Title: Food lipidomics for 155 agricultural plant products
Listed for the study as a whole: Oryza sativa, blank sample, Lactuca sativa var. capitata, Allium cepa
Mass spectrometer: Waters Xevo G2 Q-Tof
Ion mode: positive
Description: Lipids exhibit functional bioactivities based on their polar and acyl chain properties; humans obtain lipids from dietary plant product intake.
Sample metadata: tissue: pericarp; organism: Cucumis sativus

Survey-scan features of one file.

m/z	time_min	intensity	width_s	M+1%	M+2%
695.429	7.05	3.8e2	3	-	-
673.572	7.05	3.7e2	2	-	-
552.429	7.05	3.5e2	5	-	-
581.463	7.05	1.2e3	12	-	-
695.467	7.05	6.7e2	6	-	-
800.740	7.05	4.8e2	4	-	-
1445.940	7.05	3.7e2	4	-	-
167.031	7.05	3.7e2	3	-	-
855.506	7.06	9.0e2	3	71	-
207.156	7.06	4.1e2	2	-	-
850.603	7.06	3.6e2	2	-	-
889.760	7.06	3.5e2	2	-	-
687.562	7.06	5.6e2	3	-	-
716.529	7.06	5.2e2	2	-	-
858.535	7.06	4.2e2	1	-	-
1472.995	7.06	3.4e2	3	-	-
766.646	7.07	1.3e3	3	75	-
723.690	7.07	7.2e2	2	-	-
1466.025	7.07	7.0e2	2	-	-
710.486	7.07	5.7e2	1	-	-
757.559	7.07	5.5e2	2	-	-
155.117	7.07	5.3e2	16	-	-
392.285	7.07	5.3e2	4	-	-
941.659	7.07	4.7e2	2	-	-
886.752	7.07	4.4e2	4	-	-
147.930	7.07	1.3e3	11	-	-
715.509	7.07	7.4e2	4	-	-
855.533	7.07	6.0e2	3	76	-
897.541	7.07	4.5e2	4	59	-
338.339	7.07	4.2e2	4	-	-
596.485	7.07	4.0e2	5	-	-
531.517	7.07	3.9e2	4	-	-
870.620	7.07	3.8e2	2	-	-
718.539	7.07	3.5e2	16	-	-
1423.949	7.07	3.5e2	6	-	-
895.550	7.08	6.1e2	2	-	-
872.720	7.08	5.5e2	3	-	-
689.582	7.08	4.3e2	6	-	-
1462.967	7.08	3.8e2	4	-	-
857.508	7.08	8.1e2	2	-	-
301.215	7.08	5.3e2	3	-	-
870.669	7.08	4.3e2	3	-	-
142.122	7.08	3.9e2	2	-	-
1010.827	7.08	1.6e3	3	70	-
864.703	7.08	1.5e3	3	58	-
548.541	7.08	1.2e3	4	-	-
1465.991	7.08	8.3e2	6	-	-
898.730	7.08	7.3e2	3	-	-
908.524	7.08	5.5e2	3	-	-
887.761	7.08	5.1e2	2	-	-
139.123	7.08	5.1e2	3	-	-
757.547	7.08	4.9e2	11	-	-
409.382	7.08	3.7e2	4	-	-
689.487	7.09	1.3e3	7	-	-
549.535	7.09	9.8e2	8	-	-
207.160	7.09	8.3e2	7	-	-
183.145	7.09	6.7e2	17	-	-
715.493	7.09	5.4e2	13	-	-
907.526	7.09	4.5e2	6	-	-
552.411	7.09	3.6e2	6	-	-
1467.998	7.10	1.6e3	3	-	-
928.742	7.10	1.6e3	6	-	-
888.762	7.10	1.0e3	8	-	-
941.651	7.10	1.0e3	7	74	-
690.593	7.10	6.0e2	11	-	-
151.122	7.10	5.4e2	5	-	-
942.768	7.11	7.4e2	8	-	-
870.708	7.11	5.0e2	5	-	-
671.458	7.11	5.0e2	8	-	-
788.465	7.11	4.9e2	6	-	-
759.582	7.11	4.7e2	10	-	-
553.435	7.11	4.5e2	14	-	-
1450.983	7.11	3.5e2	9	-	-
756.553	7.13	1.0e3	9	-	-
929.728	7.13	1.0e3	5	-	-
1465.965	7.13	7.6e2	11	-	-
905.524	7.13	7.5e2	7	-	-
827.661	7.13	7.5e2	9	-	-
713.511	7.13	6.6e2	11	-	-
778.530	7.13	6.2e2	7	76	-
889.795	7.13	5.0e2	10	-	-
713.481	7.16	9.3e2	18	-	-
259.240	7.16	3.6e2	7	-	-
1021.824	7.19	1.5e3	9	-	-
710.474	7.19	1.3e3	16	-	-
947.749	7.19	1.0e3	6	-	-
969.764	7.19	8.3e2	7	-	-
828.635	7.19	4.6e2	10	-	-
575.500	7.19	4.1e2	15	-	-
811.636	7.19	3.9e2	12	-	-
758.555	7.22	1.1e3	12	-	-
962.757	7.22	1.1e3	6	-	-
917.737	7.22	7.3e2	6	-	-
897.526	7.22	4.4e2	9	-	-
902.030	7.24	1.5e3	3	-	-
712.494	7.24	1.4e3	11	-	-
758.566	7.24	9.4e2	8	-	-
778.546	7.24	6.7e2	11	-	-
714.508	7.26	1.3e3	19	-	-
852.719	7.26	8.9e2	6	-	-
